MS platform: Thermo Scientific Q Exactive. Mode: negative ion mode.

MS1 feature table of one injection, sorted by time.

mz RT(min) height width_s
198.983 16.54 7.4e4 44
194.901 16.54 6.3e4 28
275.872 16.54 5.6e4 33
358.887 16.54 5.1e4 35
99.009 16.54 4.3e4 61
352.850 16.55 9.8e4 33
235.913 16.55 3.8e4 36
330.902 16.56 1.3e5 37
95.976 16.56 9.3e4 41
174.937 16.56 7.1e4 34
94.951 16.58 1.1e5 2
78.936 16.58 8.2e4 2
140.963 16.58 6.1e4 3
176.944 16.59 4.4e4 39
314.931 16.60 4.6e4 33
356.898 16.60 3.9e4 22
273.883 16.61 1.6e5 32
192.911 16.61 1.4e5 54
96.985 16.61 6.6e4 18
350.861 16.62 1.2e5 31
95.010 16.62 1.1e5 8
155.063 16.62 4.7e4 27
253.924 16.62 4.1e4 38
97.000 16.63 2.3e5 3
141.070 16.63 5.9e4 28
98.956 16.63 5.1e4 36
270.889 16.63 3.9e4 32
234.914 16.64 4.0e5 39
175.946 16.64 6.5e4 39
426.890 16.64 3.7e4 26
312.891 16.65 1.3e5 38
270.926 16.65 5.2e4 33
97.000 16.66 1.9e5 2
94.951 16.66 1.1e5 3
130.040 16.66 4.6e4 15
78.936 16.67 7.8e4 4
196.903 16.69 7.9e4 20
274.880 16.69 5.4e4 30
200.943 16.69 5.3e4 46
122.025 16.69 4.6e4 28
278.921 16.69 4.4e4 39
196.910 16.69 4.2e4 43
107.036 16.72 5.9e4 4
86.000 16.73 2.2e5 112
94.951 16.74 1.2e5 9
78.937 16.74 7.4e4 7
154.940 16.74 5.0e4 12
173.104 16.74 3.7e4 124
313.931 16.77 9.2e4 5
167.983 16.77 5.4e4 70
156.928 16.78 1.1e5 5
278.001 16.78 7.1e4 4
156.998 16.79 1.4e5 24
122.025 16.79 4.6e4 5
146.966 16.80 3.1e5 5
95.980 16.81 4.1e5 204
136.991 16.81 9.7e4 77
78.981 16.81 6.7e4 13
130.135 16.81 4.5e4 16
168.981 16.81 3.8e4 43
155.064 16.82 5.1e4 16
155.065 16.82 3.9e4 11
156.005 16.84 9.8e4 62
137.036 16.84 7.5e4 313
96.960 16.85 2.0e5 15
227.005 16.85 1.0e5 67
117.056 16.85 7.7e4 317
96.939 16.86 1.5e5 2
96.985 16.86 6.7e4 12
156.001 16.87 2.3e5 210
232.902 16.87 1.5e5 15
365.052 16.87 4.4e4 28
134.926 16.88 5.6e4 10
155.065 16.88 5.0e4 3
174.955 16.88 4.3e4 31
156.928 16.89 3.9e5 5
161.944 16.89 7.7e4 8
162.940 16.90 2.7e5 12
96.977 16.90 2.7e5 187
194.937 16.90 7.4e4 9
117.955 16.90 4.2e4 10
116.960 16.91 2.8e5 11
97.000 16.91 1.5e5 5
95.010 16.91 1.0e5 4
95.986 16.91 7.7e4 9
155.065 16.91 6.1e4 3
292.828 16.91 4.6e4 8
150.947 16.91 4.3e4 9
160.949 16.92 3.7e5 11
270.003 16.92 1.6e5 32
196.926 16.92 1.2e5 9
330.880 16.92 1.2e5 13
296.882 16.92 1.0e5 8
334.839 16.92 8.5e4 7
216.994 16.92 7.7e4 10
139.976 16.92 6.2e4 11
254.891 16.92 5.7e4 7
298.862 16.92 4.9e4 5
72.969 16.92 3.9e4 9
294.922 16.92 3.6e4 5
